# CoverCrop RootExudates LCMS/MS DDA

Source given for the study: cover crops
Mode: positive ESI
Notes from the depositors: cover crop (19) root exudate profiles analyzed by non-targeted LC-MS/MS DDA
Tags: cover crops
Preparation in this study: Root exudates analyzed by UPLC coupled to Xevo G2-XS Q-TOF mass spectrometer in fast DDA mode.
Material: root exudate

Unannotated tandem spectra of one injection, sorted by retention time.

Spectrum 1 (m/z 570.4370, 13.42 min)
[133.0878, 100]
[177.1079, 49]
[221.1279, 42]
[231.1527, 40]
[304.2725, 59]
[371.2161, 46]
[371.2344, 92]
[468.4238, 35]
[511.3311, 37]
[526.4414, 38]

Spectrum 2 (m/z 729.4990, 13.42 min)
[131.0931, 7]
[374.3187, 5]
[443.1765, 11]
[453.1699, 13]
[453.2013, 5]
[504.3200, 4]
[513.4568, 10]
[683.3817, 5]
[693.5172, 5]
[729.4978, 100]

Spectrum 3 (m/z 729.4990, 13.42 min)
[176.1406, 4]
[181.1275, 4]
[297.2283, 7]
[325.3382, 4]
[382.3100, 4]
[424.2087, 4]
[538.4777, 4]
[656.5522, 5]
[667.4062, 4]
[729.4990, 100]

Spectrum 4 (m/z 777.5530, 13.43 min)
[138.0950, 98]
[177.1174, 48]
[186.1254, 46]
[197.1220, 100]
[251.1430, 52]
[260.1097, 48]
[283.1990, 38]
[349.2591, 60]
[649.3676, 40]
[736.4132, 56]

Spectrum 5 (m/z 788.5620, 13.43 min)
[321.7239, 4]
[392.1348, 4]
[454.3200, 4]
[526.8699, 16]
[553.4337, 7]
[559.4076, 4]
[711.9512, 5]
[752.7511, 4]
[761.4193, 4]
[788.5672, 100]

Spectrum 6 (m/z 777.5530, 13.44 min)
[194.1392, 50]
[215.1398, 52]
[400.2189, 90]
[403.8833, 42]
[445.1133, 48]
[453.8991, 52]
[482.0855, 42]
[551.2681, 46]
[592.1066, 68]
[741.5911, 100]

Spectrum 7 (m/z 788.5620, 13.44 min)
[125.1313, 5]
[240.1590, 5]
[267.1945, 5]
[292.1958, 11]
[310.1801, 4]
[609.4559, 4]
[705.5712, 7]
[727.9740, 4]
[770.5901, 5]
[788.5659, 100]

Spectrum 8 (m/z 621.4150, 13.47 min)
[110.1139, 2]
[296.0888, 3]
[321.2169, 2]
[343.2230, 3]
[384.0575, 3]
[409.3430, 3]
[524.3650, 3]
[559.1164, 2]
[572.5004, 4]
[621.4238, 100]

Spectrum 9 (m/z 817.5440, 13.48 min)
[231.1586, 5]
[327.2531, 14]
[328.2537, 9]
[356.0764, 6]
[528.3571, 7]
[528.3802, 5]
[531.2667, 5]
[562.3538, 5]
[709.7349, 6]
[817.5533, 100]

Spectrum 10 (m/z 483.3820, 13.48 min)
[83.0881, 35]
[134.0876, 25]
[177.1131, 36]
[284.1575, 30]
[319.1764, 20]
[424.4361, 20]
[441.3019, 28]
[442.3005, 100]
[443.2112, 19]
[443.2928, 29]

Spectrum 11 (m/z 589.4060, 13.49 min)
[177.1623, 44]
[221.0876, 48]
[248.1975, 85]
[338.1371, 46]
[364.3344, 63]
[375.2877, 100]
[472.0961, 73]
[482.3272, 58]
[498.4395, 58]
[572.4323, 54]

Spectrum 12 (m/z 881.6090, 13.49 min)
[289.1990, 45]
[354.0046, 80]
[366.2519, 70]
[396.3788, 52]
[428.3674, 48]
[491.4263, 48]
[751.7501, 52]
[792.5482, 48]
[794.5643, 100]

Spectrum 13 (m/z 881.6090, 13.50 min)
[99.0850, 31]
[148.1236, 34]
[473.9791, 22]
[503.2332, 26]
[646.6202, 22]
[658.0603, 22]
[726.5213, 23]
[806.5461, 24]
[865.7192, 23]
[881.6169, 100]

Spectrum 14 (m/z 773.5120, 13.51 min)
[71.0923, 100]
[182.1550, 24]
[311.2060, 48]
[343.2249, 25]
[383.2047, 33]
[541.2662, 24]
[573.3839, 29]
[602.5052, 25]
[655.5175, 22]
[712.5106, 43]

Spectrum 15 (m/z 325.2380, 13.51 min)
[80.0215, 32]
[95.0454, 42]
[126.0925, 40]
[197.1133, 48]
[228.1805, 58]
[254.1026, 55]
[256.9883, 34]
[284.2992, 100]
[297.1503, 35]
[312.2307, 53]

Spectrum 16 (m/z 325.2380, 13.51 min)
[188.1498, 38]
[192.0531, 22]
[226.1504, 21]
[227.0731, 21]
[233.0340, 28]
[240.1866, 100]
[241.1037, 51]
[249.1316, 22]
[284.3176, 100]
[307.2323, 26]

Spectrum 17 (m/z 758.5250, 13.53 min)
[69.0460, 10]
[203.1043, 10]
[365.2421, 13]
[585.5158, 10]
[633.4865, 10]
[712.4167, 13]
[718.4442, 11]
[723.5166, 9]
[740.3326, 11]
[758.5180, 100]

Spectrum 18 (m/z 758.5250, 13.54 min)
[183.1035, 4]
[311.2761, 4]
[521.5214, 5]
[610.5222, 3]
[634.4816, 3]
[653.9388, 4]
[703.4564, 5]
[722.5154, 10]
[756.6685, 4]
[758.5228, 100]

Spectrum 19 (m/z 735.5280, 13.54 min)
[108.0936, 100]
[227.2121, 71]
[235.1388, 66]
[242.2045, 41]
[247.0483, 48]
[253.2190, 43]
[357.2757, 57]
[417.2816, 45]
[535.3894, 79]
[638.3792, 45]

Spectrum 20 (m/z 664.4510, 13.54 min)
[95.0829, 45]
[133.1125, 49]
[246.0879, 80]
[298.1852, 45]
[319.1299, 49]
[341.2270, 43]
[357.1476, 100]
[608.3903, 90]
[611.5073, 71]
[645.8555, 43]

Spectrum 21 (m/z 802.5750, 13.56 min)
[193.1091, 13]
[225.0864, 3]
[255.1872, 7]
[292.2260, 4]
[339.1490, 3]
[345.2519, 4]
[589.4525, 3]
[768.4843, 3]
[787.6143, 3]
[802.5827, 100]

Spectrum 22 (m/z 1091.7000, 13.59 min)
[566.6504, 84]
[655.5407, 72]
[862.5590, 96]
[1030.9482, 100]

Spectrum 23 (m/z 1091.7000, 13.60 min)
[233.1834, 80]
[390.2905, 100]
[563.3497, 96]
[913.5785, 80]
[1046.6858, 76]
[1056.7582, 76]
[1082.2174, 88]

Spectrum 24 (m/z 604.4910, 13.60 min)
[97.0704, 60]
[131.0818, 60]
[171.1134, 50]
[241.2136, 55]
[260.0897, 62]
[299.2690, 100]
[303.1057, 70]
[546.9728, 48]
[572.9930, 83]

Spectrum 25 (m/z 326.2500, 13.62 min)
[98.9693, 62]
[188.0668, 65]
[226.1615, 59]
[227.0769, 71]
[229.1870, 65]
[282.1201, 62]
[283.2280, 65]
[296.1424, 68]
[296.2401, 100]
[308.0225, 74]

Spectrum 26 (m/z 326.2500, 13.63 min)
[81.0730, 92]
[93.0743, 53]
[188.1161, 53]
[200.0358, 61]
[229.9874, 58]
[242.1057, 100]
[280.1820, 92]
[283.1389, 67]
[285.0966, 56]
[296.2448, 67]

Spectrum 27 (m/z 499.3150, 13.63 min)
[109.1022, 58]
[134.0876, 100]
[200.2388, 77]
[213.1205, 65]
[217.1778, 65]
[301.2121, 74]
[302.1129, 65]
[377.1510, 81]
[459.3331, 87]
[470.2823, 74]

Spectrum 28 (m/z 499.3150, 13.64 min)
[123.0774, 41]
[147.1159, 31]
[311.2901, 31]
[316.1959, 31]
[343.3996, 31]
[418.3656, 31]
[426.4027, 58]
[428.3560, 39]
[450.2817, 100]
[459.3741, 33]

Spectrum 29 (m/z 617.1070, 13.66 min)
[182.1541, 10]
[253.0979, 8]
[281.0542, 8]
[284.0374, 8]
[293.1231, 9]
[293.2090, 8]
[311.2711, 9]
[407.2178, 8]
[577.9694, 9]
[617.1031, 100]

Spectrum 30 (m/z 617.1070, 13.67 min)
[123.1243, 63]
[125.1020, 58]
[221.1313, 53]
[360.0783, 53]
[417.2539, 61]
[445.3326, 74]
[497.3083, 68]
[558.9482, 53]
[560.7922, 100]
[581.5147, 74]

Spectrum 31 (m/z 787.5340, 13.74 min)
[117.1246, 5]
[138.1303, 6]
[315.2749, 6]
[368.0387, 4]
[374.2934, 5]
[384.3227, 6]
[664.9688, 7]
[703.3722, 6]
[769.6699, 4]
[787.5398, 100]

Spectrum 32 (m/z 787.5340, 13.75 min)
[327.2508, 7]
[394.2300, 9]
[406.2125, 6]
[422.2672, 7]
[534.9760, 8]
[549.5000, 9]
[554.4657, 17]
[746.9816, 6]
[761.3309, 14]
[787.5342, 100]

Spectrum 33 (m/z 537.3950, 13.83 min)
[111.1188, 100]
[268.2067, 75]
[283.7581, 75]
[339.2537, 63]
[365.1425, 66]
[384.3885, 100]
[389.2990, 91]
[423.2558, 81]
[439.2179, 91]
[475.3220, 63]

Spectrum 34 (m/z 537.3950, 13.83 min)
[145.0966, 64]
[174.0921, 46]
[221.9582, 54]
[253.1828, 90]
[282.2795, 100]
[297.1706, 62]
[307.9427, 49]
[331.1821, 59]
[451.3087, 85]
[478.3880, 74]

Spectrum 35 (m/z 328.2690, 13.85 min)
[149.1219, 100]
[160.9922, 53]
[227.1015, 53]
[246.1522, 74]
[256.2093, 68]
[285.1867, 100]
[286.1078, 61]
[311.2607, 47]

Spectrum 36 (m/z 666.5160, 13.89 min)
[119.0538, 48]
[127.0745, 52]
[229.1132, 48]
[253.2134, 50]
[265.1939, 100]
[314.1899, 85]
[402.1264, 50]
[419.3107, 46]
[584.9359, 56]
[585.7357, 63]

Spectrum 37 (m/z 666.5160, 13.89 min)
[108.0779, 58]
[123.0957, 55]
[178.1308, 100]
[231.1026, 65]
[259.2174, 75]
[287.1980, 50]
[346.1798, 55]
[439.2802, 72]
[464.2192, 52]
[559.5343, 85]

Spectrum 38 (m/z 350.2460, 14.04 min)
[121.0636, 45]
[149.0601, 49]
[157.0813, 45]
[185.1339, 44]
[209.1640, 60]
[221.1416, 51]
[235.1078, 100]
[249.1451, 45]
[263.1650, 49]
[264.1754, 71]

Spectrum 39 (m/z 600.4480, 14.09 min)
[89.0587, 10]
[133.0845, 13]
[221.1290, 6]
[221.1417, 14]
[237.1001, 9]
[415.2657, 9]
[543.0815, 7]
[559.5183, 100]
[560.5101, 13]
[560.5261, 9]

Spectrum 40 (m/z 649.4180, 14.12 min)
[268.1985, 48]
[288.1482, 89]
[292.3057, 100]
[330.2346, 41]
[334.1863, 43]
[336.1628, 55]
[365.2704, 43]
[472.9515, 41]
[506.3906, 66]
[605.4734, 45]

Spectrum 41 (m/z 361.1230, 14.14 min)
[91.0569, 72]
[111.1227, 96]
[299.0961, 76]
[315.1422, 100]
[320.1550, 72]

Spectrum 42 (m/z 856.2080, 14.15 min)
[206.1371, 7]
[215.1415, 7]
[217.1733, 8]
[244.1620, 7]
[556.3290, 8]
[568.2953, 12]
[624.0621, 9]
[634.4123, 7]
[710.7033, 7]
[856.2126, 100]

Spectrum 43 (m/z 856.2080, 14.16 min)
[170.2042, 3]
[191.1495, 6]
[238.1187, 3]
[271.1356, 4]
[384.3330, 3]
[490.2870, 3]
[602.2758, 6]
[725.9562, 6]
[854.5998, 3]
[856.2096, 100]

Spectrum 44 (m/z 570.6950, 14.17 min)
[89.0582, 68]
[131.0680, 61]
[133.0830, 79]
[177.1143, 77]
[198.9747, 45]
[238.1783, 43]
[371.2384, 95]
[372.2367, 100]
[412.9191, 61]
[531.4611, 48]

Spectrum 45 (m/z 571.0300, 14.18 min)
[89.0506, 18]
[133.0841, 39]
[221.1395, 70]
[372.2393, 19]
[376.0413, 36]
[399.0843, 18]
[415.2584, 32]
[430.2356, 17]
[442.2585, 26]
[554.3429, 100]

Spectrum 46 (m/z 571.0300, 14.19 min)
[89.0515, 81]
[89.0612, 100]
[296.1646, 53]
[297.9930, 42]
[313.2275, 39]
[526.4822, 72]

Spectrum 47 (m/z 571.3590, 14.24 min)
[328.2670, 46]
[329.2081, 54]
[343.1757, 51]
[429.3165, 46]
[525.2297, 56]
[544.3134, 100]
[571.3562, 78]

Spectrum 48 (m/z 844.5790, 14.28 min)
[221.0803, 2]
[239.2736, 3]
[244.1683, 3]
[295.1086, 2]
[363.9674, 4]
[561.7096, 2]
[644.6197, 2]
[762.9186, 3]
[844.5773, 100]

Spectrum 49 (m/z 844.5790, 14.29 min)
[159.1186, 3]
[207.9205, 4]
[323.1572, 4]
[369.1183, 4]
[399.3367, 8]
[665.4453, 4]
[674.4461, 4]
[798.6848, 3]
[844.5746, 100]

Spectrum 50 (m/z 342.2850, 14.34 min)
[155.0705, 21]
[264.1401, 100]
[301.0753, 70]
[324.0850, 33]

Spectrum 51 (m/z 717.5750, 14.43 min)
[220.1194, 18]
[301.2419, 16]
[302.2571, 18]
[396.2584, 29]
[417.1212, 22]
[500.4313, 100]
[501.4345, 33]
[549.4217, 16]
[617.4033, 18]
[644.5629, 19]

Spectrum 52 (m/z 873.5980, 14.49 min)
[210.1531, 2]
[343.2410, 2]
[367.1813, 2]
[563.4716, 2]
[565.8860, 2]
[621.6454, 4]
[626.8907, 2]
[657.5516, 6]
[751.4612, 4]
[873.6049, 100]

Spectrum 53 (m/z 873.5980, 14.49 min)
[85.1084, 4]
[358.0910, 5]
[544.1818, 6]
[675.4919, 4]
[691.4621, 4]
[703.3522, 4]
[704.5795, 3]
[797.1940, 3]
[846.5919, 3]
[873.5981, 100]

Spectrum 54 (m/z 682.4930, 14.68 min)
[215.1373, 100]
[285.1097, 27]
[303.1348, 22]
[311.2617, 22]
[394.0812, 21]
[394.2599, 24]
[429.1011, 44]
[513.1522, 53]
[619.2909, 31]
[682.4863, 22]

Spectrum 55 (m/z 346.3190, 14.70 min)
[135.1008, 29]
[143.0830, 31]
[159.1154, 33]
[163.1348, 38]
[184.1033, 33]
[233.1190, 33]
[246.2164, 44]
[247.2301, 100]
[266.1176, 29]
[287.1613, 44]

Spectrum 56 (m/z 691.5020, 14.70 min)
[291.1452, 69]
[305.1145, 62]
[363.1627, 76]
[464.2918, 62]
[606.4418, 100]
[623.4659, 69]
[649.4140, 93]

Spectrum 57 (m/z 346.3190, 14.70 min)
[167.1028, 44]
[176.1328, 63]
[190.1602, 42]
[218.9582, 42]
[223.1941, 51]
[247.2228, 42]
[247.2367, 100]
[260.2306, 44]
[272.1232, 44]
[340.8087, 70]

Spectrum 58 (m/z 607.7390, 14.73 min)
[157.1023, 41]
[333.0907, 57]
[375.7439, 50]
[388.1442, 40]
[389.3445, 40]
[429.2762, 100]
[466.3083, 38]
[563.3702, 38]
[568.4971, 88]
[580.3605, 59]

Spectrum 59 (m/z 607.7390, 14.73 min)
[274.0691, 26]
[321.2083, 37]
[405.0494, 27]
[410.2732, 31]
[426.3393, 40]
[429.2996, 100]
[437.2853, 55]
[485.2929, 27]
[487.2872, 27]
[503.3519, 32]

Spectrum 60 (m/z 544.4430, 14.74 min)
[120.0938, 80]
[133.0949, 76]
[208.9184, 96]
[327.9752, 80]
[456.2688, 96]
[462.9670, 100]
[498.2721, 76]
[527.3483, 80]
[527.3773, 100]

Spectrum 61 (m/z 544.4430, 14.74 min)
[93.0639, 46]
[95.0851, 42]
[117.1012, 100]
[203.9495, 34]
[256.9405, 32]
[319.7113, 34]
[323.9364, 37]
[331.3278, 36]
[371.0681, 53]
[405.1015, 44]

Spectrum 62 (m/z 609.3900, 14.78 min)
[269.1374, 92]
[306.0217, 88]
[350.3059, 100]
[421.0885, 85]
[483.4250, 92]
[528.9413, 88]
[537.5465, 96]
[546.3524, 96]
[551.3540, 88]
[569.4630, 92]

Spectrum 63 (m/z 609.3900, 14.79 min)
[64.9790, 64]
[355.0583, 71]
[459.3483, 68]
[519.3434, 68]
[519.5259, 100]
[528.9474, 64]
[569.3855, 100]
[604.3052, 75]

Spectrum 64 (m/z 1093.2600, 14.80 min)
[721.3981, 100]
[741.8099, 96]
[840.0552, 92]
[1072.8966, 79]

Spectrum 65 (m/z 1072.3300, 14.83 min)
[355.0595, 35]
[355.0847, 14]
[371.1068, 100]
[372.1063, 10]
[429.0769, 24]
[429.1096, 43]
[430.0880, 17]
[445.1336, 59]
[503.0964, 18]
[1037.2815, 12]

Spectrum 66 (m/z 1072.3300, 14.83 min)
[355.0694, 29]
[355.0866, 17]
[371.0946, 65]
[371.1076, 80]
[372.1019, 27]
[429.0887, 55]
[445.1225, 100]
[503.1284, 27]
[504.1129, 22]
[577.1190, 18]

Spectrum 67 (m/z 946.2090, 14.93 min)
[295.1685, 3]
[840.9728, 3]
[900.6100, 2]
[906.1329, 3]
[912.6603, 2]
[946.2090, 100]

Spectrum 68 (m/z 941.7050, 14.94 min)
[273.1998, 19]
[371.1725, 26]
[602.0793, 19]
[772.6012, 27]
[790.4730, 20]
[795.5626, 19]
[852.3145, 68]
[883.6903, 37]
[941.7001, 100]

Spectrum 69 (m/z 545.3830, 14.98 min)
[143.0887, 41]
[205.0782, 43]
[230.1583, 43]
[291.1995, 61]
[312.0052, 41]
[386.1821, 59]
[463.3590, 100]
[464.1942, 45]
[505.3936, 45]
[517.3173, 68]

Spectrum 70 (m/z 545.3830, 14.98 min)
[77.0424, 100]
[111.0979, 66]
[175.0349, 47]
[221.0157, 47]
[233.9263, 66]
[287.0764, 53]
[414.9758, 50]
[497.3659, 53]
[517.2910, 68]

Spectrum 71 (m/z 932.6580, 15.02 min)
[464.3144, 6]
[597.4764, 5]
[705.9493, 11]
[734.5168, 5]
[847.5608, 7]
[879.7496, 11]
[886.7655, 6]
[887.6888, 5]
[909.5869, 9]
[932.6611, 100]

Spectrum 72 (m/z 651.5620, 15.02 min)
[236.9819, 100]
[287.1561, 83]
[402.2346, 83]
[425.3098, 100]
[532.3314, 60]
[561.3657, 97]
[567.1469, 83]
[629.1011, 83]

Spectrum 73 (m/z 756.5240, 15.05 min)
[59.0490, 44]
[107.9634, 58]
[384.0727, 47]
[408.2058, 44]
[463.3478, 49]
[485.2952, 49]
[494.3511, 62]
[525.8062, 67]
[634.5660, 56]
[756.5261, 100]

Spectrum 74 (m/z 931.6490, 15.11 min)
[167.9396, 4]
[229.1538, 4]
[251.1988, 4]
[571.5174, 4]
[773.6262, 5]
[810.4279, 6]
[852.6536, 5]
[870.9660, 4]
[887.9897, 5]
[931.6489, 100]

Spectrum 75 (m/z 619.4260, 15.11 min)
[205.1083, 7]
[261.1127, 6]
[299.1340, 6]
[315.1331, 6]
[370.6729, 29]
[393.9466, 8]
[449.7173, 6]
[464.9871, 6]
[552.0170, 6]
[619.4323, 100]

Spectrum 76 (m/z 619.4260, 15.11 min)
[239.1551, 63]
[277.1708, 42]
[350.1645, 44]
[352.9610, 56]
[397.1575, 44]
[406.9776, 42]
[462.3340, 47]
[535.3207, 100]
[559.0755, 42]

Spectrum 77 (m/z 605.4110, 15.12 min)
[207.0980, 58]
[208.1043, 65]
[248.0546, 68]
[254.0598, 100]
[275.1632, 77]
[325.8930, 68]
[328.2414, 84]
[356.9261, 58]
[437.1671, 61]
[567.2536, 74]

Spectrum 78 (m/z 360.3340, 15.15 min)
[100.0743, 56]
[100.0793, 74]
[119.0842, 68]
[121.0723, 100]
[123.9426, 59]
[261.2449, 56]
[271.1100, 71]
[301.1336, 79]
[319.0627, 74]

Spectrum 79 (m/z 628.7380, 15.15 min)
[89.0594, 40]
[291.1285, 35]
[293.1711, 100]
[415.2751, 33]
[416.2520, 60]
[556.3221, 40]
[587.4189, 42]
[587.5593, 55]
[588.4495, 40]

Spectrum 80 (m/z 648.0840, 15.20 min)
[254.2966, 57]
[255.2364, 100]
[269.2498, 72]
[279.1952, 49]
[306.1096, 63]
[319.1501, 32]
[378.3210, 38]
[385.3430, 32]
[445.2328, 30]
[586.4893, 45]

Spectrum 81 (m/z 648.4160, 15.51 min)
[107.9639, 53]
[131.0843, 40]
[482.6768, 43]
[495.2711, 53]
[551.3124, 55]
[551.3351, 66]
[569.9207, 60]
[581.2570, 45]
[607.3994, 47]
[608.3758, 100]

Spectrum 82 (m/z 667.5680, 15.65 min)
[258.9909, 37]
[363.3010, 35]
[410.3682, 100]
[457.1633, 46]
[486.1599, 35]
[490.8417, 35]
[523.2529, 60]
[586.9802, 35]
[642.0358, 46]

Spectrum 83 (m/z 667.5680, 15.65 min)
[268.9777, 55]
[283.2544, 76]
[283.2657, 64]
[328.9701, 67]
[371.9302, 100]
[479.0139, 70]
[510.3255, 73]
[651.4103, 67]

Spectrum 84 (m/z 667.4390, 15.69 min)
[269.9633, 17]
[360.0690, 13]
[419.1948, 10]
[419.4221, 31]
[443.5187, 16]
[482.9178, 10]
[490.8874, 17]
[498.1546, 16]
[586.9635, 10]
[667.4341, 100]

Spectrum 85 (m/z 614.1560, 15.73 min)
[133.0863, 50]
[223.0875, 31]
[269.0065, 37]
[283.0418, 55]
[356.0651, 43]
[357.0681, 100]
[357.0915, 54]
[358.0670, 54]
[359.0757, 41]
[415.2459, 56]

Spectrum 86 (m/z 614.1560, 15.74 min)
[147.0665, 42]
[269.0146, 43]
[301.1603, 23]
[356.0755, 77]
[357.0696, 100]
[358.0717, 73]
[359.0702, 62]
[360.0554, 25]
[461.9269, 32]
[491.0686, 38]

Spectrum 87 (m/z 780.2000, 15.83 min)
[239.1364, 64]
[283.0500, 38]
[283.8969, 36]
[288.0540, 53]
[309.8990, 100]
[355.0664, 35]
[619.3989, 80]
[679.4650, 33]
[744.5827, 36]
[766.9082, 40]

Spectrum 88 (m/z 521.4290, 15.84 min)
[143.1499, 100]
[189.0378, 60]
[265.1742, 71]
[266.1909, 51]
[368.1818, 91]

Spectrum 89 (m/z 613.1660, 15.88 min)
[221.0779, 16]
[222.0909, 43]
[223.0810, 22]
[267.0016, 20]
[282.0498, 18]
[355.0729, 40]
[356.0682, 55]
[357.0706, 100]
[357.0825, 27]
[358.0730, 75]

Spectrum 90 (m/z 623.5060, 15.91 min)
[144.0783, 100]
[235.0780, 49]
[444.2832, 39]
[565.0352, 57]
[583.0018, 35]

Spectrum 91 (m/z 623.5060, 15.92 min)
[106.9539, 25]
[162.0112, 20]
[233.1140, 19]
[250.9010, 23]
[273.1062, 34]
[283.9779, 19]
[335.9609, 32]
[377.2485, 29]
[605.3650, 24]
[623.5020, 100]

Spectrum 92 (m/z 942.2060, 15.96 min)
[291.8526, 5]
[294.2895, 10]
[422.8979, 6]
[574.3568, 6]
[596.8662, 5]
[886.4780, 8]
[901.6182, 7]
[942.2056, 100]

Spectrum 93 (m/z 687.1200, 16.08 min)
[87.0398, 51]
[133.0875, 100]
[158.9612, 47]
[193.1236, 70]
[263.0279, 74]
[357.0692, 49]
[370.2942, 38]
[604.9778, 38]
[605.4221, 45]
[620.4138, 38]

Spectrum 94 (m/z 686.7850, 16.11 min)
[240.9633, 24]
[319.9582, 20]
[349.2345, 24]
[450.8835, 35]
[468.2059, 21]
[489.2703, 21]
[614.5382, 21]
[633.0822, 19]
[650.6498, 42]
[686.7820, 100]

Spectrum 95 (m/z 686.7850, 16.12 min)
[247.1638, 18]
[306.8526, 18]
[402.2421, 21]
[568.3210, 17]
[587.4420, 36]
[587.4629, 17]
[605.9510, 19]
[674.1556, 19]
[686.7867, 100]

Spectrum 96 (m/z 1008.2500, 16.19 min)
[132.1476, 5]
[369.2870, 5]
[554.9711, 7]
[651.9771, 5]
[839.1846, 6]
[881.6435, 6]
[900.2578, 6]
[923.7159, 5]
[1008.2443, 100]

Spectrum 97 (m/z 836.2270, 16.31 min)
[297.0927, 28]
[301.9277, 19]
[342.0282, 12]
[355.0708, 19]
[357.0668, 100]
[357.0807, 86]
[358.0801, 28]
[359.0792, 24]
[485.3800, 13]
[507.8694, 21]

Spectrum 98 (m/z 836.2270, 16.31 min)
[178.9710, 27]
[221.0840, 100]
[282.0503, 32]
[357.0608, 58]
[357.0811, 81]
[372.1123, 27]
[373.0974, 36]
[374.0843, 24]
[507.1071, 34]
[539.8620, 22]

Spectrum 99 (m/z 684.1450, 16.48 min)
[243.9442, 24]
[268.9616, 24]
[334.9250, 25]
[342.0304, 29]
[344.8954, 55]
[511.3400, 32]
[553.0958, 25]
[642.8814, 96]
[661.1741, 42]
[684.1511, 100]

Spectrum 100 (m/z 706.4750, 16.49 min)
[441.2940, 7]
[547.0449, 5]
[551.2875, 7]
[551.3521, 20]
[599.6541, 16]
[624.9887, 7]
[647.4553, 4]
[647.9103, 4]
[664.4921, 6]
[706.4846, 100]

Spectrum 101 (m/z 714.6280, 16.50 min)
[133.0882, 4]
[226.9419, 5]
[240.9852, 5]
[376.3056, 4]
[389.2910, 4]
[407.0717, 6]
[493.1413, 5]
[677.1013, 4]
[687.4491, 6]
[714.6338, 100]

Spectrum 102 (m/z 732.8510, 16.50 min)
[219.1297, 35]
[358.0472, 69]
[394.0013, 35]
[528.9199, 100]
[580.7397, 40]
[673.5709, 44]
[715.4743, 35]

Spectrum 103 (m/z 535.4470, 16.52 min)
[90.9786, 50]
[275.0249, 50]
[339.9524, 82]
[387.1170, 50]
[413.8198, 100]
[416.0323, 50]
[431.9979, 67]
[449.2572, 47]
[460.0192, 52]
[489.2596, 45]

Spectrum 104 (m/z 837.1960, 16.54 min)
[226.9522, 6]
[357.0747, 7]
[362.9232, 21]
[430.9144, 100]
[498.9061, 27]
[566.8781, 12]
[566.8983, 30]
[634.8133, 7]
[634.8733, 10]
[837.2015, 20]

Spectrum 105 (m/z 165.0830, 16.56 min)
[83.0643, 26]
[84.9633, 32]
[96.0705, 8]
[107.0575, 10]
[107.0623, 7]
[123.0779, 13]
[124.0805, 21]
[124.0886, 100]
[125.0958, 7]
[148.0917, 19]

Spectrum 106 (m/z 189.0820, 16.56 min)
[80.0517, 34]
[85.9605, 20]
[105.0361, 26]
[106.0526, 20]
[106.0691, 89]
[109.9667, 20]
[133.0228, 43]
[148.0839, 34]
[148.0911, 33]
[149.0712, 100]
